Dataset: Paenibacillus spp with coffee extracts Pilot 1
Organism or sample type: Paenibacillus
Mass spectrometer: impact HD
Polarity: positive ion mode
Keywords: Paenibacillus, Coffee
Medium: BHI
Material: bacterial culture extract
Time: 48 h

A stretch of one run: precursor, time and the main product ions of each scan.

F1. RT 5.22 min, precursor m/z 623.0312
strong (>30%): 477.984 540.002 558.015 623.031
medium (5-30%): 289.928 331.941 351.948 393.963 413.970 415.965 455.982 457.979 475.988 541.005
weak (<5%): 133.057 287.933 373.954 395.961

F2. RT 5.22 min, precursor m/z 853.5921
strong (>30%): 853.591
weak (<5%): 643.327 851.550

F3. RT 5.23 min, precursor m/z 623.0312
strong (>30%): 477.984 540.004 558.013 623.032
medium (5-30%): 125.961 269.923 287.933 289.930 290.914 329.949 331.944 351.950 353.945 393.962 413.969 415.966 455.982 457.980 475.990 541.007
weak (<5%): 133.057 291.923 309.939 333.938 349.953 373.955 478.988 621.400

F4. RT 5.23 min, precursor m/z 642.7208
strong (>30%): 642.721
medium (5-30%): 133.057 177.088 314.159 613.371 613.704
weak (<5%): 89.024 120.050 144.049 155.069 157.098 166.064 188.080 217.100 235.101 266.112 278.133 331.151 333.174 363.169 419.714 428.208 558.284 598.693 607.824 617.330 640.718 641.052

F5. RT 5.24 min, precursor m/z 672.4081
strong (>30%): 672.407
medium (5-30%): 89.025 643.060
weak (<5%): 133.056 144.051 166.065 177.087 188.081 210.095 221.121 232.111 244.111 245.114 254.126 341.171 419.219 599.377 613.361 613.700 628.045 628.382 642.724 643.388 643.722 669.390 669.713 670.057 670.409

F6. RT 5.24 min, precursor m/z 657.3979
strong (>30%): 657.397
medium (5-30%): 89.024 133.057 177.089 244.111 341.171 628.048
weak (<5%): 110.039 120.050 144.048 147.048 157.096 166.064 188.079 221.119 232.113 245.110 269.091 296.146 375.188 377.209 380.163 397.163 613.365 613.696 628.384 628.713 655.722

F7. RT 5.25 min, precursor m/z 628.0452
strong (>30%): 628.045
medium (5-30%): 133.056 599.033
weak (<5%): 89.024 128.922 131.040 144.049 166.065 177.086 188.085 217.112 221.119 229.135 244.113 254.128 383.218 415.212 569.313 584.021 598.689 599.369 625.043 625.352 626.036 626.338

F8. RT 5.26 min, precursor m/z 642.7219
strong (>30%): 642.721
medium (5-30%): 89.024 99.046 120.048 133.057 157.096 177.090 226.100 314.158 331.149 363.167 428.207 613.368 614.039
weak (<5%): 70.026 144.049 166.063 188.080 266.108 278.132 315.140 323.160 397.154 558.283 567.296 598.693 613.709 639.883

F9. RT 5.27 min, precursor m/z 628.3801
strong (>30%): 628.382
medium (5-30%): 89.025 133.057 177.088 229.135 584.019 625.034
weak (<5%): 101.038 144.051 166.063 183.126 188.081 221.119 230.140 286.162 289.145 331.157 333.173 383.223 416.215 419.218 592.381 598.694 599.020 613.371 625.359 625.694 626.040

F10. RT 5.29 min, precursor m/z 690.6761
strong (>30%): 331.148 428.207 687.427 688.431
medium (5-30%): 120.050 133.056 195.091 212.120 217.062 226.099 229.137 269.092 278.136 296.147 323.160 380.164 395.220 397.157 429.210 485.231 672.077 673.344 682.351 683.360 687.084 687.753 687.942 688.932

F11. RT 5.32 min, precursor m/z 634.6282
strong (>30%): 634.628
medium (5-30%): 133.057 144.051 157.094 166.066 177.089 178.092 188.080 210.097 221.117 289.147 333.176 579.344 590.600 590.852 601.356 601.607 602.114 612.364 612.614 612.866 613.116 613.363 614.036 623.615 631.357 631.871 632.368

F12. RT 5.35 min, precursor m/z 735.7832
strong (>30%): 735.782
medium (5-30%): 133.056
weak (<5%): 89.024 124.050 144.050 166.065 177.089 188.080 210.097 221.119 232.109 287.131 289.148 375.189 677.085 691.415 691.756 692.088 692.403 706.094 706.429 706.764 707.098 720.771 721.109 721.447 733.416 733.915

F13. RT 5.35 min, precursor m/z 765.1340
strong (>30%): 765.134
medium (5-30%): 133.056 706.095 720.771 721.105 735.451 735.781
weak (<5%): 89.023 144.048 166.065 177.087 188.080 210.095 221.117 232.111 375.185 677.079 691.757 706.427 706.763 707.100 721.428 721.774 736.119 736.450 750.461 763.454 763.521

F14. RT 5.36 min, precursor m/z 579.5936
strong (>30%): 110.039 183.125 211.124 223.136 251.132 303.178 326.196 576.345 579.594
medium (5-30%): 89.023 116.039 133.057 138.038 144.049 177.088 178.111 184.127 212.128 224.140 229.136 252.136 304.180 327.198 461.283 557.326 576.848 577.355 577.860

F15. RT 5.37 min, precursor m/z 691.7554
strong (>30%): 691.754
medium (5-30%): 133.056
weak (<5%): 89.024 120.049 144.049 166.064 177.088 188.079 195.089 210.096 221.119 226.101 232.111 278.135 289.149 323.159 331.152 380.165 428.206 429.208 647.730 662.067 662.406 662.741 677.079 682.362 689.407 689.884

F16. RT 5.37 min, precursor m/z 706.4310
strong (>30%): 706.430
weak (<5%): 89.024 133.056 144.049 166.066 177.089 188.080 210.096 221.119 232.111 254.128 289.144 303.177 331.160 333.180 537.485 647.727 662.069 662.400 662.738 676.744 677.081 677.414 691.418 703.393 703.743 704.086 704.422

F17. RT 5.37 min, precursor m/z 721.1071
strong (>30%): 721.106
medium (5-30%): 133.056
weak (<5%): 89.024 102.034 144.049 166.066 177.088 188.079 210.096 303.178 333.181 375.198 633.049 662.070 662.403 662.742 676.746 677.078 677.409 677.742 691.419 691.752 692.093 692.423 706.100 717.463 718.387 719.494

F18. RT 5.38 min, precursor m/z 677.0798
strong (>30%): 677.078
weak (<5%): 89.024 133.056 144.049 166.065 177.088 188.079 210.095 221.119 232.110 244.113 254.125 289.147 303.180 333.175 375.186 632.719 633.051 647.393 647.725 648.065 662.401 674.374 674.728 675.068 675.404

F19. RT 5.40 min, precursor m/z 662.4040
strong (>30%): 662.402
medium (5-30%): 133.057 244.111 303.177
weak (<5%): 89.024 120.050 144.049 166.064 177.088 188.079 210.099 221.119 232.111 245.109 289.147 333.175 341.171 342.173 407.304 618.043 618.377 632.720 633.052 659.376 659.438 660.061 660.431 660.722

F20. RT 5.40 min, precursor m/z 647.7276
strong (>30%): 647.727
medium (5-30%): 303.178
weak (<5%): 89.025 133.057 144.049 166.064 177.087 188.080 210.095 221.118 226.100 232.112 235.099 244.111 289.150 331.154 333.176 363.168 375.190 419.715 428.209 603.360 618.047 618.375 618.709 645.373 645.719 645.865

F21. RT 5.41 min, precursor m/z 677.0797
strong (>30%): 677.078
medium (5-30%): 133.058
weak (<5%): 89.024 144.048 166.064 177.088 188.080 210.095 221.116 232.110 254.126 289.150 303.180 618.044 618.375 632.721 633.047 647.390 647.730 648.060 648.393 657.365 662.404 674.059 674.381 674.733 675.072 675.403

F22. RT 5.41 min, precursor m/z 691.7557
strong (>30%): 691.755
medium (5-30%): 166.064 428.206
weak (<5%): 70.025 89.024 120.050 133.056 144.049 177.089 188.081 210.093 226.099 229.136 269.090 278.135 303.176 323.159 331.148 380.165 429.211 485.230 623.808 647.392 647.726 662.070 662.401 682.347 689.396

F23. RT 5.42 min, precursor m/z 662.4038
strong (>30%): 662.403
medium (5-30%): 133.057 177.089 303.177 341.170 659.433
weak (<5%): 89.024 144.049 166.065 188.081 221.117 244.112 245.098 254.123 278.137 304.179 333.177 342.174 397.161 485.234 618.047 618.371 632.713 633.054 633.382 647.380 659.382 660.394

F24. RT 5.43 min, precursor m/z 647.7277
strong (>30%): 647.727
medium (5-30%): 133.057 303.177 428.207
weak (<5%): 89.024 144.048 166.067 177.087 188.081 221.118 244.111 266.112 304.181 331.152 363.167 389.211 419.711 526.270 603.364 603.702 617.333 618.044 618.377 618.712 632.720 645.375

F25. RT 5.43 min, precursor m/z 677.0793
strong (>30%): 677.079
medium (5-30%): 133.056 144.048
weak (<5%): 89.024 124.052 166.067 177.088 188.081 210.095 221.120 232.107 244.112 245.115 303.178 333.176 536.321 537.498 618.045 618.380 619.038 632.721 633.052 633.387 647.392 647.724 648.058 674.389 675.383

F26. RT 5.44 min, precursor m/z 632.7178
strong (>30%): 632.717
medium (5-30%): 133.058
weak (<5%): 89.023 144.049 166.064 177.087 188.081 210.098 221.120 232.108 244.114 289.150 303.178 333.176 375.186 603.362 603.705 618.043 629.414 629.908 630.406 630.701 631.044

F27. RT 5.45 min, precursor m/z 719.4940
strong (>30%): 719.494
weak (<5%): 303.177 677.446 716.455 717.453 717.953

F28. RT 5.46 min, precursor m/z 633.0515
strong (>30%): 633.050
medium (5-30%): 133.057 166.064 177.089 303.177
weak (<5%): 87.009 89.024 111.040 131.042 144.049 175.067 188.079 221.119 304.184 333.174 496.320 588.689 589.029 603.354 604.034 616.365 629.405 630.032 630.332 630.709 631.321 631.371

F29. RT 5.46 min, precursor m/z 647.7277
strong (>30%): 647.727
medium (5-30%): 89.023 133.056 177.088 244.111 303.179 331.151 428.206 618.043
weak (<5%): 120.050 144.050 166.068 188.078 217.063 226.099 266.107 278.140 323.157 363.170 440.239 500.231 558.286 603.361 616.827 618.372 618.716 645.378 645.869

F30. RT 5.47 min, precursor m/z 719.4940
strong (>30%): 719.494
weak (<5%): 677.443 717.453 717.954

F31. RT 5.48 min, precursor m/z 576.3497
strong (>30%): 110.039 183.125 211.124 223.135 251.134
medium (5-30%): 70.026 116.039 138.038 166.038 178.112 184.128 212.125 224.139 229.134 252.137 324.215 326.195 327.195 574.011
weak (<5%): 195.065 206.108 303.174 337.309 461.286 462.292 536.318 574.360 574.689

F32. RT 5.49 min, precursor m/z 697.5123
strong (>30%): 157.096 695.439 695.940
medium (5-30%): 70.024 89.022 99.047 115.044 120.054 133.058 195.084 226.105 245.106 269.096 296.148 313.144 428.205 523.469 524.464 631.813 647.717 676.768 677.076 693.493 693.933 694.438 694.483 694.943
weak (<5%): 227.085

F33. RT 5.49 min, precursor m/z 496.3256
strong (>30%): 496.325
weak (<5%): 129.072 136.047 195.065 229.131 262.964 493.270

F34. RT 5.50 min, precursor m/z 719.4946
strong (>30%): 719.494
weak (<5%): 677.446 717.455 717.958

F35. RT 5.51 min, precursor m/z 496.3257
strong (>30%): 496.324
weak (<5%): 136.047 175.110 447.288 493.312

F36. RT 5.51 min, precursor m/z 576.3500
strong (>30%): 110.039 183.126 211.124 223.136 251.133
medium (5-30%): 116.038 138.038 178.112 184.130 212.125 224.139 229.132 234.107 252.136 326.194 327.199 461.276
weak (<5%): 70.025 111.041 324.215

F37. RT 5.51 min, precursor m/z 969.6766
strong (>30%): 969.676
weak (<5%): 428.208 967.625

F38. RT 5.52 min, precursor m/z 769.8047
strong (>30%): 769.806
medium (5-30%): 89.023 133.057 144.048 166.065 710.770 711.103 711.440 725.449 725.780 726.109 740.116 740.455 740.789 767.496 767.993
weak (<5%): 124.051 177.083 221.119 232.110 726.446 739.965 741.121 745.447 755.470 766.510 766.547 766.983

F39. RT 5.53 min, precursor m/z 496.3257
strong (>30%): 496.325
weak (<5%): 89.024 133.056 136.046

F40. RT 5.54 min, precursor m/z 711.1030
strong (>30%): 711.103
weak (<5%): 89.023 133.057 144.048 166.065 177.090 188.080 210.095 232.108 254.126 265.147 377.201 537.486 538.489 666.735 667.074 667.408 681.415 681.752 682.087 682.428 691.761 696.091 696.427 696.761 708.457 708.769 708.948

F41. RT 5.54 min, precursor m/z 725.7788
strong (>30%): 725.779
medium (5-30%): 89.023 133.057 144.049 681.416 681.750 696.093 696.424 696.765 723.471 723.969
weak (<5%): 166.065 177.089 188.079 210.095 221.121 254.124 331.156 333.172 667.074 667.412 682.091 697.087 710.769 711.433 722.448 722.501 722.938

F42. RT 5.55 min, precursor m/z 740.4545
strong (>30%): 740.454
medium (5-30%): 133.057 166.065 177.088 681.756 696.089 696.429 696.766 710.764 711.097 711.438 737.475 737.973
weak (<5%): 89.024 144.049 188.079 210.094 232.110 254.125 666.743 681.416 682.086 682.425 697.097 711.775 718.097 725.443 738.470

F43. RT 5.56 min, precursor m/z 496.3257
strong (>30%): 496.325
weak (<5%): 86.060 211.122 264.940 331.205

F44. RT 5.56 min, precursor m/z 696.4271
strong (>30%): 696.427
medium (5-30%): 652.065 666.740 667.073 693.440
weak (<5%): 89.023 133.057 144.050 166.065 177.089 188.081 210.096 221.120 226.098 289.146 428.208 523.469 637.390 637.722 652.396 652.731 653.071 667.404 667.740 681.419 693.943 694.067 694.444

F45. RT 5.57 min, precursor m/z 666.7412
strong (>30%): 666.739
medium (5-30%): 637.724
weak (<5%): 89.024 133.057 144.048 166.064 177.088 188.081 221.117 229.136 232.110 244.111 331.159 341.169 608.369 622.720 623.056 623.385 637.394 638.052 657.365 663.386 663.469 664.045 664.417 664.720 664.923 665.041

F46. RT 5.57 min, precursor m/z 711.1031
strong (>30%): 711.102
medium (5-30%): 537.487 666.738 667.078 681.752
weak (<5%): 89.027 133.055 144.049 166.064 177.089 188.081 210.096 232.112 538.487 637.390 652.067 652.402 652.729 667.407 667.737 679.448 681.420 682.086 682.422 696.090 708.450 708.953 709.448

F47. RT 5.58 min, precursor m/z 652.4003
strong (>30%): 652.399
medium (5-30%): 244.110 622.713 649.411 649.916
weak (<5%): 89.024 133.056 144.049 166.064 169.109 177.086 188.081 210.095 232.113 245.114 289.152 310.200 331.155 333.178 409.270 440.245 608.040 608.371 623.045 623.384 649.708 650.044 650.415

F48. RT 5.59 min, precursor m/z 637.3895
strong (>30%): 637.388
medium (5-30%): 634.394 635.412
weak (<5%): 89.025 133.056 134.060 144.049 166.065 177.088 210.094 232.113 243.101 289.148 317.193 333.176 419.221 601.352 608.038 608.374 608.699 613.345 634.707 634.895

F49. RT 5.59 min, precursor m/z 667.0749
strong (>30%): 667.075
weak (<5%): 89.024 133.057 144.048 166.064 177.087 188.079 195.066 229.136 244.110 317.194 318.194 377.208 419.218 608.378 608.704 622.712 623.047 623.375 637.387 637.721 638.056 652.403 664.053 664.417 664.724 664.931 665.428

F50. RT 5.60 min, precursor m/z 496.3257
strong (>30%): 496.324
weak (<5%): 116.039 261.109 278.269 317.193 352.322 381.168 441.203

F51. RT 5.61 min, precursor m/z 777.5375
strong (>30%): 777.537
weak (<5%): 317.194 735.491 774.512 775.004
